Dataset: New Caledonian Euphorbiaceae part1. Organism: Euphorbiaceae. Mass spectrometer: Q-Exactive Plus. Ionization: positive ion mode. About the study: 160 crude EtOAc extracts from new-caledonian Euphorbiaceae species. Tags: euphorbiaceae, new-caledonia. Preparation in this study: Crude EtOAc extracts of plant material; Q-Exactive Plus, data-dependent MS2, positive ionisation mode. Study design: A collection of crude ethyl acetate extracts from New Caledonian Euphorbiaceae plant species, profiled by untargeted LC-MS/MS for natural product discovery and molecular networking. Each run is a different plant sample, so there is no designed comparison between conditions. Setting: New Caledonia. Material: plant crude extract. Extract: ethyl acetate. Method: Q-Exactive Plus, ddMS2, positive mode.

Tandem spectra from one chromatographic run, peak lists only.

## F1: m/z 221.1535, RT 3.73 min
m_z = [67.055,79.055,81.070,91.055,93.070,105.070,107.086,119.086,121.101,161.132,175.148,177.091,203.143,221.152]
y = [0.183,0.292,0.134,0.223,1.000,0.135,0.216,0.279,0.247,0.240,0.118,0.129,0.117,0.144]

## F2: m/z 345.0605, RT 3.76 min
m_z = [285.039,286.044,312.026,313.034,314.038,315.013,315.043,316.017,329.029,330.037,331.040,345.060]
y = [0.132,0.055,0.031,1.000,0.397,0.140,0.034,0.045,0.055,0.904,0.348,0.632]

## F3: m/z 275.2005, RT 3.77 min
m_z = [67.055,81.070,91.055,95.086,105.033,105.070,107.086,119.085,123.044,131.085,133.101,145.101,147.117,275.200]
y = [0.238,0.244,0.312,0.267,0.367,0.568,0.330,0.613,1.000,0.232,0.814,0.304,0.775,0.876]

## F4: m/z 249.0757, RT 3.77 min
m_z = [53.039,69.034,79.055,81.034,93.070,97.029,99.044,105.034,109.029,121.101,123.044,127.039,161.061,249.076]
y = [0.085,0.196,0.034,1.000,0.052,0.040,0.071,0.800,0.418,0.032,0.060,0.038,0.046,0.099]

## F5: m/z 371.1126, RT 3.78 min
m_z = [55.018,72.081,85.029,105.034,123.044,147.044,149.060,161.059,175.075,177.055,185.059,189.054,203.070,213.055]
y = [0.058,0.059,0.060,1.000,0.082,0.036,0.040,0.070,0.057,0.057,0.069,0.139,0.042,0.046]

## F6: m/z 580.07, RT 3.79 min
m_z = [85.029,105.034,177.055,210.968,227.970,233.960,259.976,263.000,263.971,277.987,288.008,313.988,314.993,331.998]
y = [0.146,1.000,0.116,0.203,0.226,0.260,0.161,0.134,0.140,0.143,0.272,0.411,0.145,0.344]

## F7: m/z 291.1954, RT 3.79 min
m_z = [57.034,67.055,79.055,81.070,93.070,107.086,109.065,117.070,119.086,135.080,145.101,147.080,161.096,291.194]
y = [0.620,0.664,0.563,1.000,0.707,0.839,0.708,0.651,0.940,0.981,0.837,0.850,0.567,0.547]

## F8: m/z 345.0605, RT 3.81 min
m_z = [285.039,312.025,313.034,314.039,315.013,329.029,330.036,331.040,345.060]
y = [0.138,0.031,1.000,0.121,0.123,0.076,0.926,0.090,0.747]

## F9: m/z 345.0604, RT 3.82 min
m_z = [64.984,114.091,285.038,286.044,312.025,313.034,314.038,315.013,315.044,329.030,330.036,331.040,345.060]
y = [0.034,0.044,0.141,0.056,0.033,0.998,0.411,0.150,0.031,0.058,1.000,0.330,0.688]

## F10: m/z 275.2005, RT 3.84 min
m_z = [67.055,69.070,81.070,91.054,93.070,95.086,105.070,107.086,119.086,131.085,133.101,145.101,147.117,275.200]
y = [0.311,0.281,0.415,0.504,0.324,0.358,0.817,0.366,0.722,0.247,1.000,0.311,0.949,0.980]

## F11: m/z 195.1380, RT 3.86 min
m_z = [67.055,79.055,81.034,81.070,83.050,91.055,93.070,95.086,107.086,133.101,135.117,149.132,159.117,177.127]
y = [0.529,0.322,0.621,1.000,0.250,0.297,0.689,0.535,0.381,0.403,0.504,0.258,0.244,0.248]

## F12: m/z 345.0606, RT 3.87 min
m_z = [285.039,312.027,313.034,314.039,315.013,329.028,330.036,331.040,345.060]
y = [0.124,0.035,1.000,0.113,0.116,0.085,0.948,0.077,0.714]

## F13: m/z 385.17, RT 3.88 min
m_z = [137.059,161.060,229.052,237.057,257.083,265.052,265.086,267.067,271.063,285.078,293.117,297.112,325.068,349.145]
y = [0.151,0.235,0.551,0.187,0.333,0.162,0.184,1.000,0.229,0.544,0.140,0.316,0.603,0.212]

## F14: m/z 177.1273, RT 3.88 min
m_z = [67.055,79.055,81.070,93.070,95.086,107.086,121.101,128.951,131.085,133.101,135.117,149.132,159.117,177.127]
y = [0.108,0.111,0.228,0.294,0.107,0.205,0.200,0.108,0.136,0.256,0.118,0.162,0.437,1.000]

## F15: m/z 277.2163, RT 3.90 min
m_z = [55.018,55.055,67.055,79.055,81.070,93.070,95.086,107.086,111.081,121.101,133.101,135.117,149.132,277.216]
y = [0.512,0.412,0.555,0.581,0.767,0.979,0.615,0.589,1.000,0.537,0.466,0.450,0.381,0.437]

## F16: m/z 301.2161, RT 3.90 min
m_z = [95.086,107.086,109.101,121.101,131.086,133.101,135.080,147.117,161.133,185.132,199.148,255.210,283.205,301.216]
y = [0.083,0.106,0.118,0.093,0.146,0.096,0.261,0.111,0.083,0.088,0.173,0.118,1.000,0.316]

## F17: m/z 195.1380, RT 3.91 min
m_z = [67.055,79.055,81.034,81.070,90.948,93.070,95.086,107.085,118.925,133.101,135.117,149.133,177.127,195.136]
y = [0.537,0.334,0.510,1.000,0.295,0.688,0.583,0.277,0.336,0.341,0.590,0.268,0.316,0.255]

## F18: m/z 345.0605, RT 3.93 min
m_z = [285.039,313.034,314.039,315.013,329.029,330.036,331.040,345.060]
y = [0.113,1.000,0.122,0.123,0.055,0.986,0.096,0.833]

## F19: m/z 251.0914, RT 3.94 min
m_z = [190.062,218.057,219.061,229.075,236.068,237.071,251.091]
y = [0.033,0.410,0.026,0.021,0.465,0.035,1.000]

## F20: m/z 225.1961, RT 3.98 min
m_z = [61.040,83.086,100.112,143.118,156.975,225.196]
y = [0.118,0.148,0.812,0.202,0.026,1.000]

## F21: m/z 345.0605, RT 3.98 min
m_z = [285.039,313.034,314.038,315.012,329.030,330.037,331.040,345.060]
y = [0.088,1.000,0.123,0.083,0.051,0.757,0.058,0.598]

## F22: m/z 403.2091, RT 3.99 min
m_z = [51.989,65.887,77.917,113.964,181.049,189.091,198.146,217.086,345.165,403.207]
y = [0.052,0.180,0.053,0.192,0.340,0.350,0.052,0.106,0.090,1.000]

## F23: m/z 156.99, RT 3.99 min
m_z = [53.940,72.938,74.938,78.997,92.948,97.008,106.992,110.071,113.964,115.964,125.002,126.955,133.950,133.975]
y = [0.049,0.050,0.313,0.070,0.101,0.158,0.378,0.037,0.037,1.000,0.521,0.065,0.040,0.188]

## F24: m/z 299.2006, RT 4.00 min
m_z = [95.086,107.086,109.102,147.081,159.117,161.095,173.096,173.132,187.148,197.132,201.127,215.142,271.205,299.200]
y = [0.232,0.244,0.270,0.243,0.193,0.284,0.621,0.281,0.425,0.231,0.339,0.317,0.331,1.000]

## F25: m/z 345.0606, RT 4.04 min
m_z = [114.091,285.039,313.034,314.039,315.012,329.028,330.036,331.039,345.060]
y = [0.031,0.089,1.000,0.122,0.102,0.038,0.895,0.036,0.703]

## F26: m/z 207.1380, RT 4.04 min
m_z = [67.055,79.055,81.070,91.055,93.070,105.070,115.964,119.085,147.117,161.132,171.117,184.969,189.127,207.137]
y = [0.171,0.295,0.131,0.255,1.000,0.156,0.200,0.128,0.647,0.118,0.180,0.139,0.118,0.108]

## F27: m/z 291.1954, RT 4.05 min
m_z = [67.055,79.055,81.070,91.054,93.070,95.086,105.070,107.086,109.065,119.086,131.085,135.080,145.101,147.080]
y = [0.396,0.431,0.733,0.369,0.346,0.366,0.396,0.523,0.529,0.780,0.432,1.000,0.606,0.514]

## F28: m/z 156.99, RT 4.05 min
m_z = [53.940,72.938,74.938,78.997,92.948,97.008,106.992,110.071,113.964,115.964,125.003,126.955,133.950,133.975]
y = [0.052,0.046,0.316,0.064,0.099,0.141,0.349,0.043,0.041,1.000,0.488,0.066,0.033,0.199]

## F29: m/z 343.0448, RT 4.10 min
m_z = [240.232,285.039,298.008,299.019,300.023,310.010,312.027,312.998,313.033,314.038,327.013,328.021,329.025,343.044]
y = [0.199,0.126,0.033,0.052,0.026,0.028,0.050,0.053,0.538,0.039,0.058,0.849,0.078,1.000]

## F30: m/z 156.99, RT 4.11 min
m_z = [53.940,72.938,74.938,78.997,92.948,97.008,106.992,110.071,113.964,115.964,125.002,126.955,133.950,133.975]
y = [0.042,0.041,0.306,0.064,0.116,0.145,0.377,0.039,0.042,1.000,0.482,0.060,0.033,0.188]

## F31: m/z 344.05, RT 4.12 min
m_z = [240.232,241.235,285.039,286.043,310.010,312.026,312.998,313.033,314.037,327.013,328.021,329.024,330.036,344.048]
y = [0.215,0.039,0.201,0.060,0.040,0.078,0.099,0.759,0.214,0.068,1.000,0.334,0.105,0.388]

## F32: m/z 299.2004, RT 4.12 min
m_z = [69.070,109.101,119.086,121.101,135.080,145.101,159.117,187.111,189.127,201.127,215.143,257.190,271.204,299.200]
y = [0.160,0.167,0.155,0.147,0.426,0.167,0.149,0.203,0.519,0.166,0.168,0.145,0.158,1.000]

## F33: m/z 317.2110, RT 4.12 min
m_z = [69.070,95.086,107.086,121.101,135.080,145.101,153.091,159.117,173.132,187.112,189.127,201.127,299.200,317.211]
y = [0.288,0.239,0.265,0.275,1.000,0.201,0.200,0.195,0.251,0.205,0.207,0.324,0.223,0.211]

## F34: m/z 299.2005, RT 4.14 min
m_z = [69.070,95.086,107.086,109.101,119.086,121.101,135.080,145.101,159.117,187.112,189.127,201.127,257.190,299.200]
y = [0.190,0.182,0.201,0.217,0.216,0.190,0.518,0.250,0.183,0.237,0.592,0.183,0.181,1.000]

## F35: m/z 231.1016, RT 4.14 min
m_z = [161.096,171.080,173.060,174.063,187.088,189.091,196.093,213.091]
y = [0.075,0.218,1.000,0.065,0.032,0.103,0.071,0.044]

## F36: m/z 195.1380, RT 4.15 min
m_z = [67.055,79.055,81.034,81.070,90.948,92.050,93.070,95.086,107.085,118.925,133.101,135.117,149.133,195.138]
y = [0.531,0.320,0.494,1.000,0.297,0.271,0.646,0.520,0.304,0.392,0.292,0.557,0.288,0.298]

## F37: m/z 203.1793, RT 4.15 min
m_z = [81.070,84.960,93.070,95.086,105.070,107.086,109.101,119.085,121.101,133.101,147.117,161.132,175.147,203.179]
y = [0.185,0.101,0.117,0.471,0.169,0.315,0.324,0.197,0.190,0.212,0.423,0.134,0.108,1.000]

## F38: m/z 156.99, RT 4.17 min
m_z = [53.940,72.938,74.938,78.997,92.948,97.008,106.992,110.071,113.964,115.964,125.002,126.955,133.950,133.974]
y = [0.042,0.040,0.305,0.061,0.121,0.146,0.334,0.039,0.037,1.000,0.424,0.062,0.032,0.224]

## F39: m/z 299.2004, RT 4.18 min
m_z = [107.086,109.101,119.086,133.101,135.080,145.101,159.117,187.112,189.127,201.127,215.143,271.206,281.188,299.200]
y = [0.188,0.268,0.178,0.195,0.518,0.204,0.103,0.200,0.524,0.200,0.172,0.173,0.105,1.000]

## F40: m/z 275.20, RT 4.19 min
m_z = [67.055,81.070,91.055,93.070,95.086,105.070,107.086,119.086,121.101,131.086,133.101,145.101,147.117,275.200]
y = [0.345,0.522,0.452,0.378,0.384,0.779,0.364,0.803,0.294,0.379,1.000,0.309,0.798,0.927]

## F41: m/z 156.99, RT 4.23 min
m_z = [53.940,72.938,74.938,78.997,92.948,97.008,106.992,110.072,113.964,114.966,115.964,125.003,126.955,133.975]
y = [0.039,0.046,0.306,0.058,0.098,0.133,0.321,0.037,0.039,0.033,1.000,0.403,0.049,0.202]

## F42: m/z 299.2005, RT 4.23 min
m_z = [69.070,107.086,109.101,119.086,121.101,135.080,145.101,147.080,159.117,187.112,189.127,201.127,257.190,299.200]
y = [0.190,0.201,0.170,0.176,0.172,1.000,0.206,0.247,0.220,0.207,0.535,0.249,0.189,0.799]

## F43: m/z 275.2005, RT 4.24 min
m_z = [67.055,81.070,91.055,93.070,95.086,105.070,107.086,119.086,131.085,133.101,145.101,147.117,159.117,275.200]
y = [0.286,0.493,0.467,0.401,0.304,0.796,0.297,0.767,0.279,1.000,0.332,0.581,0.273,0.990]

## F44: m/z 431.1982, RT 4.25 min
m_z = [195.091,220.087,221.090,237.113,313.145,314.148,431.198]
y = [0.095,1.000,0.071,0.218,0.479,0.056,0.758]

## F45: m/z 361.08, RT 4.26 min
m_z = [286.042,300.058,301.065,302.037,314.037,328.056,329.061,330.032,330.064,331.035,344.050,345.056,346.058,361.081]
y = [0.055,0.085,0.052,0.055,0.173,0.055,0.586,0.211,0.142,0.075,0.141,1.000,0.309,0.255]

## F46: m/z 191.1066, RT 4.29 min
m_z = [69.034,105.070,105.963,107.086,111.044,121.065,135.080,145.101,149.096,158.072,163.112,173.096,176.083,191.107]
y = [0.026,0.025,0.036,0.027,0.038,0.044,0.346,0.105,0.026,0.035,0.196,0.193,0.103,1.000]

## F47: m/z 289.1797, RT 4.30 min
m_z = [55.055,57.034,67.055,79.055,81.070,105.070,119.086,121.065,135.080,147.080,159.080,233.154,271.169,289.179]
y = [0.063,0.185,0.071,0.064,0.052,0.059,0.107,0.051,0.108,0.072,0.250,0.084,0.147,1.000]

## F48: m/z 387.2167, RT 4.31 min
m_z = [55.018,107.050,107.086,119.086,133.102,149.096,151.075,159.080,175.111,205.086,229.124,253.158,297.185,341.211]
y = [0.530,0.260,0.094,0.104,0.088,0.108,0.539,0.128,0.099,1.000,0.102,0.092,0.280,0.768]

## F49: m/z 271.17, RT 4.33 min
m_z = [81.070,95.086,107.086,109.101,119.086,121.101,123.117,135.117,159.080,161.132,175.148,201.163,215.179,271.169]
y = [0.336,0.458,0.306,0.499,0.318,0.412,0.263,0.325,1.000,0.253,0.342,0.238,0.343,0.719]

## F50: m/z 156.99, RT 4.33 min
m_z = [53.940,72.938,74.938,78.997,92.948,97.008,106.992,110.071,113.964,115.964,125.003,126.955,133.975]
y = [0.034,0.034,0.283,0.051,0.104,0.120,0.287,0.036,0.038,1.000,0.393,0.051,0.185]

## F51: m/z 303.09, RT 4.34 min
m_z = [81.070,95.086,215.070,226.893,240.232,241.235,243.065,257.081,257.190,259.059,271.060,288.062,289.066,303.086]
y = [0.027,0.015,0.027,0.017,0.017,0.142,0.277,0.035,0.015,0.015,0.265,0.360,0.026,1.000]

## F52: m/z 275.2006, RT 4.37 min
m_z = [81.070,91.054,93.070,95.086,105.070,107.086,119.086,121.101,131.085,133.101,145.101,147.117,159.116,275.200]
y = [0.505,0.489,0.435,0.428,0.910,0.356,0.840,0.298,0.329,1.000,0.329,0.768,0.358,0.968]

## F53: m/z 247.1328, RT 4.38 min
m_z = [63.893,93.070,95.086,109.065,137.060,145.101,153.054,155.070,173.132,183.116,201.127,211.111,229.122,247.133]
y = [0.343,0.854,0.355,0.360,0.315,0.250,0.752,0.323,0.383,0.587,0.663,0.285,0.721,1.000]

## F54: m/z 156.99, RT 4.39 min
m_z = [53.940,72.938,74.938,78.997,92.948,97.008,106.992,110.071,113.964,115.964,125.002,126.955,133.975]
y = [0.033,0.039,0.318,0.057,0.107,0.137,0.338,0.037,0.033,1.000,0.389,0.052,0.194]

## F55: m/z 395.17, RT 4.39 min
m_z = [96.081,98.097,182.154,235.130,311.117,312.118,335.218,395.174]
y = [0.041,1.000,0.180,0.039,0.499,0.034,0.039,0.037]

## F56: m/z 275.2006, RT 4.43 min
m_z = [55.055,67.055,79.055,81.070,91.055,93.070,105.070,107.086,119.086,121.101,133.101,147.117,149.096,275.200]
y = [0.338,0.335,0.332,0.477,0.526,0.393,0.827,0.473,0.782,0.319,0.790,0.668,0.343,1.000]

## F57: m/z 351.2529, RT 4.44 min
m_z = [57.034,67.055,71.086,79.055,81.070,91.054,93.070,95.086,99.081,105.070,107.086,109.101,133.101,151.111]
y = [0.244,0.415,1.000,0.258,0.394,0.226,0.458,0.326,0.552,0.235,0.304,0.219,0.199,0.353]

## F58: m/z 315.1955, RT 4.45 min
m_z = [95.086,107.086,109.102,119.086,121.101,131.085,133.101,175.075,203.106,227.179,269.154,269.189,297.185,315.195]
y = [0.186,0.191,0.233,0.210,0.200,0.626,0.713,1.000,0.945,0.281,0.200,0.202,0.446,0.672]

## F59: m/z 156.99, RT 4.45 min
m_z = [53.940,72.938,74.938,78.997,92.948,97.008,106.992,110.072,113.964,114.966,115.964,125.003,126.955,133.975]
y = [0.031,0.036,0.308,0.060,0.103,0.119,0.303,0.034,0.039,0.030,1.000,0.373,0.042,0.202]

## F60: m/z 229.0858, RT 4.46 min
m_z = [67.055,109.101,159.044,173.059,175.039,176.042,187.039,187.075,188.042,189.055,201.054,201.091,211.075,229.086]
y = [0.038,0.027,0.177,0.051,0.464,0.029,0.342,0.095,0.023,0.025,0.116,0.033,0.037,1.000]

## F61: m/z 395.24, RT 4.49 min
m_z = [64.048,98.097,99.100,182.154,311.117,312.120,335.219,395.241]
y = [0.092,1.000,0.036,0.200,0.594,0.044,0.057,0.088]

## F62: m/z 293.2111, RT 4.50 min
m_z = [55.055,67.055,71.086,79.055,81.070,93.070,95.049,95.086,107.049,107.086,151.112,161.096,163.112,177.127]
y = [0.361,0.427,0.785,0.392,0.611,0.485,0.450,0.503,0.544,0.423,1.000,0.391,0.603,0.475]

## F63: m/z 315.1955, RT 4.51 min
m_z = [95.086,105.070,107.086,109.101,119.085,131.085,133.101,175.075,203.106,227.179,251.180,269.153,297.184,315.195]
y = [0.153,0.153,0.159,0.271,0.172,0.608,0.763,1.000,0.861,0.255,0.143,0.167,0.329,0.551]

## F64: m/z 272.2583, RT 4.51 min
m_z = [57.071,58.066,63.910,63.913,71.086,85.102,104.071,272.258]
y = [0.140,0.323,0.029,0.041,0.109,0.049,0.564,1.000]

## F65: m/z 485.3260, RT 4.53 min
m_z = [95.086,119.086,121.101,173.132,175.148,187.147,189.164,215.143,233.152,403.299,421.310,439.322,449.305,467.316]
y = [0.547,0.288,0.173,0.227,0.226,0.243,0.152,0.319,0.266,0.159,1.000,0.608,0.181,0.583]

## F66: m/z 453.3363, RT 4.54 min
m_z = [95.086,107.086,109.101,119.086,121.101,133.101,145.101,147.117,159.117,173.132,187.148,189.164,201.163,213.163]
y = [0.791,0.687,0.608,0.797,0.570,0.629,0.537,0.448,0.620,0.474,0.583,0.897,1.000,0.467]

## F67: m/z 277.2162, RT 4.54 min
m_z = [55.055,67.055,69.070,79.055,81.070,93.070,95.086,105.070,107.086,121.101,133.101,135.117,149.132,277.216]
y = [0.293,0.475,0.334,0.511,0.617,1.000,0.622,0.271,0.643,0.676,0.353,0.541,0.382,0.370]

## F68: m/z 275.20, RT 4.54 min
m_z = [81.070,91.055,93.070,95.086,105.070,107.086,119.086,131.086,133.101,145.101,147.117,159.117,257.190,275.200]
y = [0.428,0.437,0.463,0.461,0.845,0.341,0.741,0.293,0.937,0.406,0.876,0.543,0.279,1.000]

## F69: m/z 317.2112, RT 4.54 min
m_z = [81.070,107.086,109.101,131.085,161.059,173.132,175.075,177.091,205.122,213.164,215.179,231.138,259.169,260.172]
y = [0.245,0.266,0.240,0.284,0.403,0.248,0.234,0.328,0.239,0.623,0.260,0.487,1.000,0.291]

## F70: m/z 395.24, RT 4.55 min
m_z = [98.097,182.154,195.099,311.117,312.121,335.218,395.239]
y = [1.000,0.160,0.075,0.475,0.040,0.064,0.154]

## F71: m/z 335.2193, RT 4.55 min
m_z = [81.070,107.085,109.102,113.964,133.101,145.101,173.133,335.219]
y = [0.054,0.067,0.045,0.049,0.072,0.053,0.041,1.000]

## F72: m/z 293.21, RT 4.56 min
m_z = [67.055,69.070,79.055,81.070,95.049,95.086,107.086,109.101,119.085,133.101,149.096,151.112,163.112,177.127]
y = [0.210,0.186,0.208,0.369,0.413,0.332,0.273,0.201,0.202,0.204,0.197,1.000,0.207,0.198]

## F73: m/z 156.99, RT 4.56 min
m_z = [72.938,74.938,78.998,92.948,97.008,106.992,110.071,113.964,115.964,125.003,126.955,133.975]
y = [0.032,0.299,0.045,0.103,0.110,0.264,0.034,0.038,1.000,0.354,0.033,0.211]

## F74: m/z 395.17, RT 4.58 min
m_z = [64.072,98.097,182.154,195.099,311.117,312.120]
y = [0.103,1.000,0.175,0.041,0.533,0.041]

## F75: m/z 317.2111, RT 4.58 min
m_z = [81.070,99.080,109.102,131.085,133.101,161.060,173.132,175.075,177.091,213.164,231.138,259.169,299.200,317.210]
y = [0.168,0.152,0.198,0.215,0.180,0.284,0.201,0.248,0.271,0.587,0.477,1.000,0.177,0.262]

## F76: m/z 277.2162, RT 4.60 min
m_z = [67.055,71.086,79.055,81.070,93.070,95.086,105.070,107.086,121.101,133.101,135.117,149.132,163.111,277.216]
y = [0.441,0.479,0.445,0.676,1.000,0.517,0.306,0.688,0.452,0.297,0.490,0.309,0.268,0.487]

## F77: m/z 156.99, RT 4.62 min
m_z = [72.938,74.938,78.997,92.948,97.008,106.992,110.071,113.964,115.964,125.002,126.955,133.975]
y = [0.035,0.315,0.045,0.099,0.099,0.250,0.031,0.035,1.000,0.307,0.038,0.210]

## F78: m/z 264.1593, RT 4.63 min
m_z = [57.071,93.034,95.049,111.044,123.044,124.048,149.023,166.050,167.053,264.159]
y = [0.174,0.051,0.218,0.117,0.979,0.046,0.239,1.000,0.044,0.137]

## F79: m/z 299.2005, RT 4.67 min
m_z = [83.086,95.086,109.101,131.085,143.085,157.101,175.075,187.075,201.091,215.107,243.138,257.153,271.169,299.200]
y = [0.419,0.261,0.247,0.309,0.372,0.251,0.389,0.821,0.472,0.326,0.377,0.249,0.748,1.000]

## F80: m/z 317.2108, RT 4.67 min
m_z = [55.055,83.086,95.086,109.101,117.070,127.112,131.085,161.059,175.075,213.163,231.138,259.169,299.200,317.210]
y = [0.501,0.968,0.575,1.000,0.456,0.456,0.576,0.758,0.513,0.686,0.743,0.946,0.549,0.618]

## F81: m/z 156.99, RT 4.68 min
m_z = [63.925,74.938,78.997,92.948,97.008,106.992,115.964,125.003,126.955,133.975]
y = [0.034,0.311,0.044,0.104,0.101,0.271,1.000,0.347,0.039,0.201]

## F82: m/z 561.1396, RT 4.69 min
m_z = [443.074,444.082,445.095,461.086,462.091,468.083,469.090,471.068,472.075,475.102,476.109,486.095,487.100,501.118]
y = [0.179,0.136,0.134,1.000,0.137,0.175,0.142,0.424,0.159,0.140,0.170,0.217,0.194,0.541]

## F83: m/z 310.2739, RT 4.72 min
m_z = [60.045,67.055,74.060,81.070,93.070,95.086,98.097,107.086,109.102,124.076,264.269,274.253,292.263,310.275]
y = [0.260,0.205,0.209,0.232,0.264,0.208,0.141,0.140,0.132,0.141,0.171,0.178,1.000,0.225]

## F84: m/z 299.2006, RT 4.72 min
m_z = [83.086,95.086,107.086,109.101,121.101,131.085,143.085,157.101,175.075,175.148,187.075,253.195,271.169,299.200]
y = [0.355,0.449,0.365,0.382,0.463,0.489,0.461,0.393,0.455,0.402,0.747,0.509,0.592,1.000]

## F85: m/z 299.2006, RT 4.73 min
m_z = [95.086,107.086,109.101,119.086,121.101,133.101,135.080,145.101,171.117,175.148,187.075,255.211,271.169,299.200]
y = [0.613,0.596,0.765,0.540,0.574,0.559,0.516,0.570,0.511,0.542,0.644,0.767,0.514,1.000]

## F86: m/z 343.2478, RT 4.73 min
m_z = [57.034,57.071,67.055,69.070,81.070,83.086,95.086,97.102,107.086,109.101,121.101,123.117,135.117,149.132]
y = [0.549,0.678,0.594,0.945,1.000,0.947,0.937,0.646,0.415,0.723,0.766,0.426,0.793,0.542]

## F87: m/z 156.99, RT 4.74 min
m_z = [74.938,78.997,92.948,97.008,106.992,115.964,125.003,126.956,133.975]
y = [0.312,0.046,0.096,0.097,0.246,1.000,0.305,0.034,0.185]

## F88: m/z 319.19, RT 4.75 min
m_z = [95.086,107.086,109.101,119.086,121.101,133.101,135.080,147.117,149.060,173.132,175.148,201.127,219.138,261.185]
y = [0.242,0.262,0.253,0.341,0.263,0.224,0.207,0.173,0.202,0.511,0.265,0.248,1.000,0.320]

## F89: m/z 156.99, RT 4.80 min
m_z = [74.938,78.997,92.948,97.008,106.992,115.964,125.003,126.956,133.975]
y = [0.288,0.041,0.097,0.096,0.225,1.000,0.292,0.034,0.206]

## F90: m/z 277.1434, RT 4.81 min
m_z = [93.070,95.086,97.065,107.086,163.075,171.080,175.075,187.075,199.112,213.127,217.122,223.111,226.098,241.122]
y = [0.308,0.173,0.504,0.219,0.269,0.245,0.239,0.398,0.789,0.573,0.382,0.920,0.276,1.000]

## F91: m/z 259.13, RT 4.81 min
m_z = [97.065,163.075,171.080,175.075,187.075,195.117,199.111,213.127,217.122,223.111,226.098,241.099,241.122,259.133]
y = [0.411,0.208,0.260,0.194,0.321,0.130,0.500,0.438,0.221,1.000,0.355,0.312,0.729,0.164]
